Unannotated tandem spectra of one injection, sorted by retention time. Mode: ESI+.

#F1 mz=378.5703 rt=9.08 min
ABUNDANT [above 50% of base peak]:
361.200
LESS ABUNDANT [10-50%]:
293.110, 275.142, 333.238, 319.194, 362.194, 343.235
LOW ABUNDANCE [below 10%]:
305.105, 359.205, 287.181, 294.164, 276.142, 265.115, 201.115, 301.123, 279.236, 337.241, 280.151, 249.166, 281.170, 331.119, 239.130

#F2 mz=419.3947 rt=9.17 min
ABUNDANT [above 50% of base peak]:
375.205
LESS ABUNDANT [10-50%]:
403.183, 268.124, 376.210, 269.113, 184.057, 373.220, 267.060
LOW ABUNDANCE [below 10%]:
401.135, 307.161, 211.114, 374.092, 197.019, 185.018, 377.144, 361.128, 270.168, 279.087, 160.981, 402.245

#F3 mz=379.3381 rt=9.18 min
ABUNDANT [above 50% of base peak]:
361.160, 337.203
LESS ABUNDANT [10-50%]:
293.110, 275.136, 362.173, 333.201, 319.157, 338.172, 343.161
LOW ABUNDANCE [below 10%]:
359.123, 294.083, 331.161, 334.261, 305.166, 360.168, 320.163, 335.219, 257.158, 276.121, 287.147, 301.177, 247.120, 351.071, 239.058, 265.186, 201.105, 223.146, 315.146, 249.156, 332.138, 321.078, 344.196, 271.084, 263.135, 281.130, 279.158

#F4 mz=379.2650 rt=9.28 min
ABUNDANT [above 50% of base peak]:
361.156
LESS ABUNDANT [10-50%]:
293.142, 275.143, 359.181, 362.152, 333.206, 319.188, 331.188, 343.195, 305.175
LOW ABUNDANCE [below 10%]:
276.167, 287.146, 294.118, 337.146, 360.158, 317.149, 332.193, 315.125, 271.071, 227.089, 265.147, 351.140, 257.103, 320.210, 239.083, 249.111, 344.130, 279.085, 335.179, 338.182

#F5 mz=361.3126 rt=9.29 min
ABUNDANT [above 50% of base peak]:
275.101
LESS ABUNDANT [10-50%]:
343.168, 276.079, 333.210, 315.169, 247.100
LOW ABUNDANCE [below 10%]:
319.186, 344.173, 201.068, 239.118, 301.100, 304.170, 334.203, 302.175, 325.122, 341.112, 332.208, 346.087, 173.078, 317.130, 316.258, 303.141, 253.090

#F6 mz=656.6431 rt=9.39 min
ABUNDANT [above 50% of base peak]:
377.138, 331.183
LESS ABUNDANT [10-50%]:
638.224, 359.170, 341.157, 313.163, 332.129, 378.176, 259.202, 298.144, 639.220, 360.188, 333.236, 317.117
LOW ABUNDANCE [below 10%]:
262.144, 319.136, 261.073, 273.097, 287.100, 299.163, 288.127, 303.235, 301.080, 379.134, 342.064, 257.112, 274.172, 316.146, 275.112, 318.158, 614.131, 268.178, 414.180, 620.118, 548.265, 260.088

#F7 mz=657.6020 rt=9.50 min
ABUNDANT [above 50% of base peak]:
414.101
LESS ABUNDANT [10-50%]:
379.118, 640.209, 361.169, 377.113, 600.267, 359.230, 303.199, 331.173, 245.041, 351.077
LOW ABUNDANCE [below 10%]:
201.091, 209.149, 295.172, 231.084, 319.105, 261.155, 638.288, 275.119, 259.174, 262.152, 290.178, 263.975, 247.173, 427.147, 333.111, 308.290, 247.994, 341.105, 379.254, 380.127, 316.028, 378.162, 368.073, 298.303, 362.209

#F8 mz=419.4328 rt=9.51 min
ABUNDANT [above 50% of base peak]:
268.141, 269.105, 184.064, 267.056
LESS ABUNDANT [10-50%]:
375.187, 318.291, 401.198, 197.078, 319.270, 376.220, 211.072, 270.076, 185.076
LOW ABUNDANCE [below 10%]:
378.025, 374.261, 373.216, 212.107, 403.201, 397.317, 198.036, 283.991, 162.189, 320.996, 359.205, 333.218, 363.137, 300.359, 402.123, 377.164, 402.346, 351.107, 360.267, 322.209, 294.179, 383.156, 310.027

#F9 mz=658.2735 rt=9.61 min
ABUNDANT [above 50% of base peak]:
379.169, 414.104, 377.177, 331.198
LESS ABUNDANT [10-50%]:
638.202, 361.186, 359.153, 351.189, 415.135, 640.261, 600.224, 641.218, 380.234, 639.244, 319.179, 301.189, 623.202, 247.122, 341.138, 293.140, 378.136, 332.164, 333.176, 343.155, 349.073, 275.131, 622.109, 262.051, 315.268, 317.212, 261.135, 245.126
LOW ABUNDANCE [below 10%]:
244.150, 280.057, 246.139, 201.091

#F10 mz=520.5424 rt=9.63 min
ABUNDANT [above 50% of base peak]:
184.061, 502.294
LESS ABUNDANT [10-50%]:
503.275
LOW ABUNDANCE [below 10%]:
185.086, 504.351

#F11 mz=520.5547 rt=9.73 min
ABUNDANT [above 50% of base peak]:
502.295, 184.032
LESS ABUNDANT [10-50%]:
503.260
LOW ABUNDANCE [below 10%]:
185.047, 365.097, 504.205, 454.965

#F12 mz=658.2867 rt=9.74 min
ABUNDANT [above 50% of base peak]:
377.162
LESS ABUNDANT [10-50%]:
638.233, 331.201, 378.181, 379.184, 359.191, 639.289, 414.144, 333.163, 275.153, 332.198
LOW ABUNDANCE [below 10%]:
341.137, 620.230, 313.155, 361.156, 415.129, 319.192, 360.241, 261.139, 303.188, 317.143, 245.116, 433.154, 224.095, 640.165, 349.245, 607.183, 301.305, 259.162, 614.233, 600.203, 641.245, 255.074, 615.131, 343.105, 300.135

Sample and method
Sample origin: Fungi
Acquired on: amaZon X
Preparation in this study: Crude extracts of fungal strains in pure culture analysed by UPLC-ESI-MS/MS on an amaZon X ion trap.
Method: UPLC-ESI-MS/MS, amaZon X
Setting: root endosphere isolate
Material: crude extract of pure fungal culture
Study: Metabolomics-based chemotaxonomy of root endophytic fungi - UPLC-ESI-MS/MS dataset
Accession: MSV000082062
